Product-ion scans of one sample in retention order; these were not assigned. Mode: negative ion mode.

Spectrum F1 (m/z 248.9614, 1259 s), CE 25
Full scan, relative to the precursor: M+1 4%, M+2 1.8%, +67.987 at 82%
112.9849:100

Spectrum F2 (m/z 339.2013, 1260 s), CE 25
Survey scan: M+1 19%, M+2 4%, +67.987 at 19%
92.9269:2 102.9563:3 112.9849:2 119.9466:2 159.9464:2 203.9366:2 214.9936:3 325.8474:1 339.2011:100

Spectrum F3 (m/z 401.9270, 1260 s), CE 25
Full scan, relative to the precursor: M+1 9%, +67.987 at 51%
112.9850:10 129.9752:100 148.1385:6 197.9621:6 216.8940:6

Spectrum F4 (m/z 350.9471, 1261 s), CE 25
98.9557:18 102.9561:30 126.9511:16 142.9462:35 146.9658:61 146.9825:100 157.0116:23 236.1072:20 283.2660:51 333.0017:31

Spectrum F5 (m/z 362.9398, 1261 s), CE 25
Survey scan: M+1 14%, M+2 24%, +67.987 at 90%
89.8941:11 115.9203:19 158.9753:100 215.8070:29 226.9641:10 294.9465:13

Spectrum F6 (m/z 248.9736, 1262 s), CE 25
112.9850:100 248.9740:57

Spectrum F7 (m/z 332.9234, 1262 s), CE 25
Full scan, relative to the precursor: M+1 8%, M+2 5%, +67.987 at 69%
112.9850:100 180.9731:8 196.9610:2 265.1484:15 312.0260:2

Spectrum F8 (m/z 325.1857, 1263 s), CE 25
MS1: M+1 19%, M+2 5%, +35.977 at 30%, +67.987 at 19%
102.9555:2 104.9532:7 112.9844:2 116.9459:1 119.9459:1 121.9433:3 129.9748:1 189.0083:2 192.7748:1 325.1857:100

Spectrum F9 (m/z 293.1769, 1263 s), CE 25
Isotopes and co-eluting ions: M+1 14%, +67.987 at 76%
89.0236:87 112.9852:9 156.8951:8 157.0116:85 214.1763:8 214.1961:12 220.1465:11 221.1553:57 236.1056:100 293.1788:54

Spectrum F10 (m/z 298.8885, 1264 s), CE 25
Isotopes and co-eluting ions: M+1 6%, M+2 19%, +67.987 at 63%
94.9242:100 102.9559:26 104.9531:29 162.9121:6 230.9942:4

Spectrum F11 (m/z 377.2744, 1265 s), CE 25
102.9564:7 104.9531:100 112.9848:20 121.9010:4 157.0115:8 172.9417:10 217.9239:6 240.9301:12

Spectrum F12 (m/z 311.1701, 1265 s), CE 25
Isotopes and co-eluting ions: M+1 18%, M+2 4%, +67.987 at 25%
92.9273:3 102.9559:2 104.9530:1 106.9571:1 146.9605:3 152.0573:1 158.9760:1 174.9559:38 242.9453:2 311.1698:100

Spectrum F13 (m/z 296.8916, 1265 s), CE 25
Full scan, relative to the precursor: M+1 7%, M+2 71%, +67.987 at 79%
92.9272:100 102.9561:57 112.9852:3 113.0549:2 160.9146:5

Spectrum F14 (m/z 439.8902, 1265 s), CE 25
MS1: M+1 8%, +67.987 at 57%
112.9851:21 119.9462:8 215.9135:13 225.9214:6 235.9270:100 308.3442:6 384.0497:7

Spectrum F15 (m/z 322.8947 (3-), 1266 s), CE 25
97.7788:5 102.9561:100 104.9532:18 112.9849:19 170.9436:8 186.9390:8 238.9322:5 254.9258:11 255.2339:12 265.1489:12

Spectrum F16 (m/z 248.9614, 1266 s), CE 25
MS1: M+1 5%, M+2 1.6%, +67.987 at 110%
112.9849:100

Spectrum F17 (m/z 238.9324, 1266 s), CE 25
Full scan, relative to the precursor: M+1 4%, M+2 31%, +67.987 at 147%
102.9561:100 112.9849:9

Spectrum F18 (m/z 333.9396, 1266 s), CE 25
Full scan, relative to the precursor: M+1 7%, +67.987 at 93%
112.9851:4 113.9885:3 129.9752:100 197.9630:3

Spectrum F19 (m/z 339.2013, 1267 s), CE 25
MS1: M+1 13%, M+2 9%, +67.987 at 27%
102.9557:2 104.9531:2 112.9849:4 114.9378:2 119.9467:2 120.8623:2 158.9280:3 203.9366:5 305.9571:2 339.2012:100

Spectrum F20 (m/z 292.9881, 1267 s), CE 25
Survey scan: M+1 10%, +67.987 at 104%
89.0236:88 112.9845:12 157.0115:100 189.8511:6 220.1467:9 221.1548:42 236.1059:56 250.9451:7

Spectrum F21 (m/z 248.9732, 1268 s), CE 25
112.9850:100 248.9741:37

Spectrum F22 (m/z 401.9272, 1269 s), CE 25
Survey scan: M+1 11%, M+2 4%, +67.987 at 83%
112.9847:11 113.9877:3 129.9752:100 197.9631:8 243.7547:3

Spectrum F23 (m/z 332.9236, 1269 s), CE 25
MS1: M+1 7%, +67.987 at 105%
112.9849:100 180.9730:7 265.1487:7

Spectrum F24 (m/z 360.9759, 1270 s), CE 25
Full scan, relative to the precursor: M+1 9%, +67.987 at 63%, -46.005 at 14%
89.0237:23 112.9850:13 157.0115:100 221.1548:8 221.2751:3 224.9986:6 236.1064:17 292.6783:3 293.1775:14 301.9024:7

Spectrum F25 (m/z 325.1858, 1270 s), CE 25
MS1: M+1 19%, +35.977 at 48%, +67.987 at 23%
89.0532:2 102.9558:7 104.9531:17 112.9848:4 121.9433:5 144.9030:5 188.8928:3 189.0077:6 215.2328:4 325.1856:100

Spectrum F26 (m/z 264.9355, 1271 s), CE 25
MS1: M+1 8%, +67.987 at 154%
96.9593:4 112.9849:100 214.1811:3

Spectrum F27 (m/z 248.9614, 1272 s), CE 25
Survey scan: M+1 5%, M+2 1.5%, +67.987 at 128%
112.9850:100

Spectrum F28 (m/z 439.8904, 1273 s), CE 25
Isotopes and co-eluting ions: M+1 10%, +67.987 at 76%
81.0548:4 103.9200:6 112.9849:17 145.8437:3 196.8861:3 235.9265:100 235.9527:6 382.8763:4

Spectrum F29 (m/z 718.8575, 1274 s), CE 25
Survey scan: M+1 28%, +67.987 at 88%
112.9847:23 158.9756:5 174.9559:51 180.9719:6 226.9644:6 242.9442:100 248.9614:8 310.9322:45 378.9200:22 459.1473:5

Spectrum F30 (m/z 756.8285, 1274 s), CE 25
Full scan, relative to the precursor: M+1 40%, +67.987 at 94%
102.9562:14 112.9848:100 180.9731:23 238.9319:8 248.9612:63 280.9206:37 290.9496:11 316.9477:33 348.9118:15 416.8980:24

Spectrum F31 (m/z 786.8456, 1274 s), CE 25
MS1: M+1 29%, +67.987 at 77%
112.9849:39 174.9558:60 180.9724:11 226.9668:10 242.9437:100 248.9620:11 290.7386:8 310.9322:65 378.9212:40 446.9100:11

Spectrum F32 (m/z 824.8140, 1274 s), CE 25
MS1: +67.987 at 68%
102.9559:16 112.9849:100 180.9732:37 198.0872:12 248.9610:96 280.9223:16 302.9891:14 316.9491:42 348.9102:20 416.8942:36

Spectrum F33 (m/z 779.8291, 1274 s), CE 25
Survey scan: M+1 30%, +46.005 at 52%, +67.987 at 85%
112.9849:100 180.9736:24 235.9269:20 248.9608:69 301.9442:13 303.9325:9 316.9506:18 354.9232:7 519.8273:7 689.5160:7

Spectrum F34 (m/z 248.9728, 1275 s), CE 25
112.9849:100 248.9741:26

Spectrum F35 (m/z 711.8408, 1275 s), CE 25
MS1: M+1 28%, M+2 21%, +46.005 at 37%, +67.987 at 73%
112.9850:100 156.1528:4 168.0929:4 180.9728:28 235.9272:27 242.9471:4 248.9609:52 303.9264:5 316.9495:13 384.9391:4

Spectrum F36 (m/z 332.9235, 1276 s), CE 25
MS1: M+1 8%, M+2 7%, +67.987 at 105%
112.9849:100 180.9728:8 213.9163:3 265.1503:3

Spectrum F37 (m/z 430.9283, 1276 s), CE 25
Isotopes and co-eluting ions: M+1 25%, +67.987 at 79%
115.9201:6 158.9770:100 162.0449:6 178.8345:6 223.8543:6 226.9656:30 288.2962:8 301.9037:12 400.6644:6

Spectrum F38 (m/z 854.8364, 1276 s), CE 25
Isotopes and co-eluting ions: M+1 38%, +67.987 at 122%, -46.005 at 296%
112.9849:41 148.1245:7 158.9752:8 170.9769:8 174.9559:30 226.9651:8 242.9443:100 248.9605:12 310.9316:66 378.9202:60

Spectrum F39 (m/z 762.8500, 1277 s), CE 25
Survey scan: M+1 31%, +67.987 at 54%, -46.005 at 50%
112.9850:50 180.9746:13 218.9506:10 229.0099:10 248.9627:16 286.9383:69 301.9058:15 354.9259:100 422.9160:32 490.9038:15

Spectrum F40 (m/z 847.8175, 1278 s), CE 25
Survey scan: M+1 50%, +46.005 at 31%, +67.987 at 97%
112.9851:100 180.9737:32 248.9612:62 251.2108:8 316.9497:45 319.1210:8 351.7397:10 384.9359:13

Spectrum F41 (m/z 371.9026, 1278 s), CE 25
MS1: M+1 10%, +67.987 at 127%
94.8699:6 103.9194:20 125.9189:7 197.9171:5 233.2107:7 235.9265:100 301.9509:11

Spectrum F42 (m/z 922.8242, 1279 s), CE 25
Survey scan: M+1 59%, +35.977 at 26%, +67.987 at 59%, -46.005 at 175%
112.9848:58 174.9559:43 180.9733:16 242.9445:100 248.9608:24 294.9579:14 310.9321:72 316.9465:19 378.9207:82 446.9079:26

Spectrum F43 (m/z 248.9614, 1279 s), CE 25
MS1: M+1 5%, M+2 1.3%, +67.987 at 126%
112.9850:100

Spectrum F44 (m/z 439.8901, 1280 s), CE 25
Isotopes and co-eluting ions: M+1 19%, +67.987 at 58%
103.9196:6 112.9848:19 145.9315:4 191.9544:4 235.9266:100 299.0592:4

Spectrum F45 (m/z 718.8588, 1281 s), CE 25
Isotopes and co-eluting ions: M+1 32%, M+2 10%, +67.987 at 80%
102.9560:4 112.9850:19 129.9759:5 174.9561:62 226.9661:10 242.9441:100 248.9618:8 301.8985:6 310.9322:45 378.9206:26

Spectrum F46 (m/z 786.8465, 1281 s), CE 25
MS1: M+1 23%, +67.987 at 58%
102.9556:5 112.9850:28 174.9561:46 226.9656:11 242.9442:100 248.9612:7 310.9323:55 378.9211:36 446.9086:9 638.4081:5

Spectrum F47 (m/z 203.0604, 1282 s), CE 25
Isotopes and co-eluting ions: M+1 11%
99.9250:2 114.9380:11 115.9202:2 118.9657:12 156.9988:4 158.9974:3 160.8923:7 161.0131:100 201.0446:3 203.0605:29

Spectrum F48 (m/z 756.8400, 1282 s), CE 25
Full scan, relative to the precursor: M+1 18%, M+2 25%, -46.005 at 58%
112.9850:100 180.9730:23 222.9616:12 248.9615:62 280.9213:44 290.9468:10 316.9494:23 348.9089:32 416.8975:46 484.8837:14

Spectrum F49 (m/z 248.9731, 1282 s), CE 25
112.9849:100 248.9741:31

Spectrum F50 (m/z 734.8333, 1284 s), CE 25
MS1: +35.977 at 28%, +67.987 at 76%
112.9852:54 174.9559:63 242.9439:100 248.9614:22 258.9308:22 310.9330:54 326.9208:49 378.9208:26 394.9080:22 462.8977:13

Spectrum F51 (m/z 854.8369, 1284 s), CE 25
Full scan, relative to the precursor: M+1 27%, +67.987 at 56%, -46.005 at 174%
112.9848:31 174.9560:49 226.9671:10 242.9443:100 248.9600:9 310.9321:56 378.9215:63 446.9073:20 495.9439:9 779.3876:9

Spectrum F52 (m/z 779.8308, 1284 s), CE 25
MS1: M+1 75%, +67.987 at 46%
100.9776:9 102.9558:11 112.9850:100 129.9756:12 180.9724:17 235.9272:17 248.9610:37 297.8628:11 316.9479:19 392.1445:10

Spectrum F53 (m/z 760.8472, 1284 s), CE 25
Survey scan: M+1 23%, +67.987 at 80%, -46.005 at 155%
102.9560:15 112.9849:59 129.9752:11 180.9734:11 216.9442:32 284.9321:97 301.9487:16 336.9422:12 352.9193:100 420.9079:39

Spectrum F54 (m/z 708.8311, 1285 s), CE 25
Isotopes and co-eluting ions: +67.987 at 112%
112.9849:91 164.9273:32 174.9562:39 216.9443:28 232.9158:41 242.9440:72 284.9339:100 300.9056:48 352.9203:71 368.8968:38

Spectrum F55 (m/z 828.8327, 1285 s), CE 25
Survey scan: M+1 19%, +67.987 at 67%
112.9848:88 217.7755:22 242.9460:21 248.9620:22 258.9971:17 284.9329:81 352.9188:100 420.9094:44 488.9001:20 546.0585:17

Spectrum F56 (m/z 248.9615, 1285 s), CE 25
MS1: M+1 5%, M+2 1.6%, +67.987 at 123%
112.9849:100 180.9114:2

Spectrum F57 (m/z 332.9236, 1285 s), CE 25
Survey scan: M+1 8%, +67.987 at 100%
112.9850:100 180.9727:7 265.1501:3

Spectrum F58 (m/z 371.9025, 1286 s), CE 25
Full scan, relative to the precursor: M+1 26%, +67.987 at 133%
103.9195:29 123.9463:12 145.9304:12 148.0839:11 209.9984:11 214.1855:23 235.9264:100

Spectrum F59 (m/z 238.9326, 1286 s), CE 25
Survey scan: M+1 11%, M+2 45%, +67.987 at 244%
102.9561:100 112.9848:9 170.9438:2 213.8678:4

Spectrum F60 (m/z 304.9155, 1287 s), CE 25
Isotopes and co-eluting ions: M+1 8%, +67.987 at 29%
146.9608:16 174.9560:100 304.9168:4

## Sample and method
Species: Homo sapiens
MS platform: ABI Sciex 6600 TripleTOF
Genotype: wild type
Material: Cultured cells
Strain: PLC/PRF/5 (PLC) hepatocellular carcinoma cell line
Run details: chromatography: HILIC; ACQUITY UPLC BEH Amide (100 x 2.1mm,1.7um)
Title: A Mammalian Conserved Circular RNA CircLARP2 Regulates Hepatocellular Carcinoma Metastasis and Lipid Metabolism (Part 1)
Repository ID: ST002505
